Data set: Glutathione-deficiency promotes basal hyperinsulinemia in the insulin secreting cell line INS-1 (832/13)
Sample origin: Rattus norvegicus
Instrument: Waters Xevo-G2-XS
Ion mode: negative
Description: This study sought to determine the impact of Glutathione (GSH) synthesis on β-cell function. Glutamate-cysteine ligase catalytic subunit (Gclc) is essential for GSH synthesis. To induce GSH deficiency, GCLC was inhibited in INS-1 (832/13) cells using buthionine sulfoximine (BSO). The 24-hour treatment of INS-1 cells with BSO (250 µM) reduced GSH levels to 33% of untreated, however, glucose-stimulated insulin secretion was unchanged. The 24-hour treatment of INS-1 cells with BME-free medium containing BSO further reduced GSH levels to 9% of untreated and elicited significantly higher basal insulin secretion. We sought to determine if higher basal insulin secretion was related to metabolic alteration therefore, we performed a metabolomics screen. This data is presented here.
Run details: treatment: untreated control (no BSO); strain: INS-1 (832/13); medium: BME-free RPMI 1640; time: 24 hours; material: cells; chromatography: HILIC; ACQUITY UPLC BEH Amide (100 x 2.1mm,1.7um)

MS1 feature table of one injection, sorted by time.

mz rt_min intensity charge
255.232 8.44 7.4e3 1
294.883 8.44 1.5e4 -
252.924 8.44 7.0e3 1
343.994 8.45 3.2e4 1
255.235 8.45 7.5e3 -
256.962 8.46 5.8e3 -
248.970 8.48 6.8e3 -
280.101 8.49 7.1e3 -
280.105 8.55 7.4e3 -
256.899 8.55 5.9e3 -
237.090 8.57 5.3e4 1
132.029 8.58 7.7e3 -
308.099 8.64 2.2e4 -
280.105 8.66 8.8e3 -
255.232 8.67 8.4e3 -
248.973 8.67 6.7e3 -
248.970 8.68 6.7e3 -
469.202 8.69 6.2e3 -
248.970 8.74 6.6e3 -
683.268 8.79 1.1e4 1
248.973 8.80 7.3e3 -
274.879 8.80 6.2e3 -
280.105 8.83 7.7e3 -
248.970 8.87 6.9e3 -
248.970 8.96 7.2e3 -
248.973 9.00 7.3e3 -
256.962 9.04 1.5e4 -
234.917 9.04 3.3e4 -
234.914 9.06 3.2e4 -
286.910 9.07 8.2e3 -
248.973 9.07 7.7e3 -
274.879 9.12 9.7e3 -
280.105 9.18 7.8e3 -
286.910 9.20 9.3e3 -
234.914 9.21 3.0e4 1
274.879 9.22 1.2e4 -
286.910 9.25 9.9e3 -
234.917 9.25 3.2e4 -
194.905 9.28 2.2e4 -
248.973 9.28 8.2e3 -
265.146 9.28 5.9e3 -
234.914 9.29 3.0e4 -
294.883 9.29 1.3e4 1
449.158 9.29 5.9e3 1
256.962 9.30 1.8e4 -
274.883 9.30 1.2e4 -
248.970 9.30 8.1e3 -
197.994 9.31 6.5e3 -
221.031 9.31 6.3e3 -
273.889 9.31 6.2e3 -
214.913 9.32 7.6e3 -
265.149 9.32 5.9e3 -
177.902 9.33 6.2e3 -
248.970 9.37 7.9e3 -
265.146 9.37 5.7e3 -
274.879 9.37 1.3e4 1
256.962 9.39 1.8e4 -
221.031 9.45 6.7e3 -
248.973 9.46 9.1e3 -
274.883 9.49 1.2e4 -
154.946 9.52 8.7e4 -
258.922 9.54 6.2e3 -
286.910 9.55 1.1e4 1
196.993 9.55 5.1e4 -
173.956 9.55 2.0e4 -
310.902 9.55 9.1e3 -
214.913 9.55 8.0e3 -
155.946 9.56 7.2e3 -
233.923 9.56 1.3e4 -
292.891 9.57 5.0e4 -
256.962 9.57 2.1e4 -
370.868 9.57 1.4e4 1
352.858 9.57 6.4e3 -
293.891 9.57 8.8e3 -
274.883 9.58 1.6e4 -
336.898 9.58 9.0e3 1
265.146 9.63 8.0e3 -
221.031 9.63 6.0e3 -
210.931 9.65 6.9e3 1
208.933 9.65 1.5e4 -
265.149 9.68 1.1e4 -
297.152 9.70 1.6e4 1
307.195 9.70 9.0e3 -
425.257 9.71 5.1e4 1
293.179 9.71 4.3e4 1
469.284 9.71 2.7e4 1
325.512 9.71 2.6e4 1
421.226 9.71 1.4e4 1
381.231 9.71 8.8e4 1
513.309 9.71 1.5e4 1
265.146 9.71 1.1e4 1
183.011 9.72 1.2e4 1
557.336 9.72 7.3e3 -
398.233 9.72 6.6e3 -
255.395 9.75 7.7e3 -
269.249 9.77 1.1e4 -
295.263 9.79 1.9e4 -
248.973 9.92 6.6e4 1
212.223 9.97 3.1e4 -
212.339 9.99 7.8e3 -
269.246 9.99 6.3e3 -
96.976 10.07 1.6e4 -
120.017 10.07 7.9e3 -
242.101 10.07 6.6e3 -
174.954 10.08 1.2e4 -
178.983 10.08 3.1e4 1
221.031 10.09 2.9e4 -
173.956 10.09 1.6e4 -
77.969 10.09 9.0e3 -
242.104 10.09 5.9e3 -
140.998 10.09 5.9e3 -
95.978 10.09 2.1e4 -
214.913 10.10 8.1e3 1
92.963 10.11 1.0e4 -
78.959 10.11 9.5e3 -
282.254 10.11 8.9e3 -
232.925 10.12 3.7e4 -
256.962 10.14 2.5e4 -
265.146 10.17 1.0e4 -
282.251 10.19 1.0e4 -
282.254 10.23 9.7e3 -
284.267 10.24 1.8e4 -
254.983 10.24 8.7e3 -
426.021 10.31 6.6e3 1
265.146 10.36 1.1e4 -
282.251 10.36 7.8e3 -
135.944 10.38 1.1e4 -
269.246 10.38 6.0e3 1
282.254 10.40 7.1e3 -
256.962 10.42 1.3e4 -
265.149 10.43 1.0e4 -
265.146 10.46 1.0e4 -
265.149 10.49 1.1e4 -
256.958 10.63 1.2e4 1
269.246 10.76 5.7e3 -
282.251 10.77 7.1e3 -
282.251 10.82 7.4e3 -
265.149 10.83 1.2e4 -
282.254 10.85 8.4e3 -
282.251 10.89 8.0e3 -
265.146 10.90 1.3e4 -
265.149 10.93 1.2e4 -
269.249 10.95 6.9e3 -
282.251 11.01 7.5e3 -
269.249 11.02 6.3e3 -
265.146 11.04 1.2e4 -
284.267 11.04 1.7e4 -
282.254 11.06 7.5e3 -
282.251 11.09 7.6e3 -
256.962 11.11 1.2e4 -
269.246 11.11 6.2e3 -
269.249 11.16 6.2e3 1
269.246 11.18 6.2e3 -
254.905 11.25 5.7e3 -
221.028 11.31 7.2e3 -
265.146 11.33 1.3e4 -
269.246 11.34 6.7e3 -
214.913 11.36 6.7e3 -
282.251 11.39 7.6e3 -
282.254 11.40 7.8e3 -
256.962 11.45 1.7e4 -
221.031 11.48 7.1e3 -
269.246 11.50 6.0e3 -
265.146 11.53 1.3e4 -
282.254 11.53 7.3e3 -
269.249 11.53 6.5e3 -
265.149 11.58 1.2e4 -
282.251 11.60 8.1e3 -
254.908 11.60 8.5e3 -
135.970 11.68 6.2e3 -
269.246 11.70 6.5e3 -
269.249 11.72 6.2e3 1
254.905 11.76 9.8e3 -
337.208 11.76 6.6e3 -
135.944 11.81 6.0e3 -
265.146 11.84 1.3e4 -
256.962 11.89 2.7e4 -
265.149 11.90 1.2e4 -
254.908 11.92 1.2e4 -
221.028 11.96 6.7e3 -
